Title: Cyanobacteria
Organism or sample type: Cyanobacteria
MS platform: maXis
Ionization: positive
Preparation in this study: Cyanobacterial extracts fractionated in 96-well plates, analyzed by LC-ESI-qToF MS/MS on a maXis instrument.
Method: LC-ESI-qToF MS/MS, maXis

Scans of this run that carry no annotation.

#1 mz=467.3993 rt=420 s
1. 149.140  54
2. 151.073  35
3. 221.077  43
4. 236.200  40
5. 243.215  36
6. 259.119  51
7. 273.222  67
8. 297.235  38
9. 299.238  40
10. 311.175  38
11. 365.208  37
12. 386.183  40
13. 386.844  40
14. 387.204  42
15. 410.339  45
16. 423.007  49
17. 425.179  39
18. 428.430  34
19. 453.290  43
20. 462.761  41
21. 464.296  38
22. 465.302  100

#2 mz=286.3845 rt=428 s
1. 97.026  27
2. 107.079  26
3. 130.002  25
4. 141.165  27
5. 158.126  33
6. 159.119  29
7. 161.136  24
8. 162.006  27
9. 185.173  23
10. 187.177  37
11. 202.894  25
12. 203.075  27
13. 227.118  27
14. 241.150  23
15. 243.128  33
16. 252.133  35
17. 268.045  29
18. 268.312  27
19. 269.294  28
20. 284.178  40
21. 284.295  54
22. 284.330  100

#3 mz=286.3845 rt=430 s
1. 111.113  18
2. 138.094  16
3. 140.978  17
4. 150.157  15
5. 157.105  17
6. 169.973  28
7. 181.051  23
8. 200.174  16
9. 206.092  16
10. 217.084  19
11. 232.105  16
12. 246.862  16
13. 251.183  15
14. 252.127  21
15. 261.147  17
16. 263.138  16
17. 264.014  16
18. 264.156  19
19. 268.302  19
20. 281.150  19
21. 284.265  16
22. 284.328  100

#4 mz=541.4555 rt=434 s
1. 133.982  16
2. 191.066  21
3. 193.089  14
4. 197.989  16
5. 200.955  17
6. 216.082  16
7. 226.962  17
8. 247.206  15
9. 270.983  26
10. 316.137  15
11. 329.222  14
12. 336.928  14
13. 435.287  19
14. 438.177  17
15. 439.241  25
16. 447.097  14
17. 467.274  20
18. 496.308  20
19. 497.326  35
20. 498.319  26
21. 498.500  17
22. 539.303  100

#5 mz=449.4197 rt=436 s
1. 130.970  29
2. 139.050  31
3. 148.980  32
4. 159.114  47
5. 174.028  35
6. 231.151  45
7. 278.146  35
8. 285.948  38
9. 293.177  29
10. 305.132  100
11. 306.117  38
12. 335.206  30
13. 338.961  33
14. 371.222  39
15. 381.116  31
16. 401.161  30
17. 409.260  35
18. 426.230  35
19. 430.150  32
20. 446.296  33
21. 446.757  43
22. 447.293  32

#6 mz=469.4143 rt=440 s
1. 146.010  51
2. 171.113  42
3. 205.062  40
4. 220.099  51
5. 246.106  42
6. 280.163  40
7. 287.299  54
8. 313.211  41
9. 315.136  68
10. 327.160  46
11. 329.196  43
12. 331.930  46
13. 341.163  54
14. 358.150  41
15. 383.852  52
16. 411.238  41
17. 424.268  42
18. 437.202  41
19. 437.269  41
20. 440.746  41
21. 466.530  100
22. 467.531  81

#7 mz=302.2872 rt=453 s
1. 107.087  58
2. 117.066  69
3. 121.098  57
4. 149.094  55
5. 157.097  64
6. 159.036  82
7. 180.182  67
8. 181.120  55
9. 187.168  66
10. 189.161  61
11. 190.083  100
12. 211.159  88
13. 215.109  60
14. 215.138  66
15. 217.160  72
16. 224.052  57
17. 237.091  58
18. 257.197  60
19. 264.169  60
20. 272.076  70
21. 282.292  58
22. 296.947  72

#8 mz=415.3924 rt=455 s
1. 119.081  11
2. 120.084  10
3. 137.058  11
4. 151.078  11
5. 173.095  13
6. 173.129  11
7. 201.165  18
8. 205.125  11
9. 253.205  11
10. 273.222  100
11. 273.264  13
12. 274.228  18
13. 308.185  11
14. 318.981  11
15. 325.241  14
16. 369.284  12
17. 375.134  12
18. 379.263  13
19. 397.270  31
20. 398.279  18
21. 409.272  11
22. 413.237  29

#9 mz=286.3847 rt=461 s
1. 144.102  33
2. 170.037  45
3. 197.007  35
4. 198.031  31
5. 207.133  34
6. 210.916  44
7. 220.933  43
8. 228.238  39
9. 234.226  36
10. 235.119  39
11. 248.108  45
12. 267.162  31
13. 268.289  40
14. 281.961  52
15. 284.292  44
16. 284.331  100

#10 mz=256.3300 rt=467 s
1. 102.084  80
2. 117.957  80
3. 130.074  76
4. 186.108  100
5. 186.986  68
6. 195.906  63
7. 211.055  68
8. 213.923  80
9. 215.206  80
10. 219.200  73
11. 226.103  85
12. 227.061  71
13. 237.226  78
14. 239.148  53
15. 240.060  61
16. 254.168  69

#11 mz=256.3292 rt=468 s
1. 102.086  77
2. 119.088  86
3. 149.135  100
4. 189.158  67
5. 204.982  79
6. 207.110  61
7. 219.946  63
8. 223.861  75
9. 225.884  79
10. 226.073  63
11. 239.145  63
12. 254.248  77

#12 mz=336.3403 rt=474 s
1. 119.081  11
2. 128.060  14
3. 147.073  19
4. 150.099  12
5. 153.088  12
6. 165.092  14
7. 178.121  11
8. 179.065  11
9. 184.895  13
10. 195.091  10
11. 197.981  11
12. 198.959  13
13. 209.102  16
14. 224.128  100
15. 225.131  13
16. 226.130  11
17. 233.152  13
18. 244.738  13
19. 263.158  13
20. 263.193  11
21. 275.019  16
22. 297.119  10
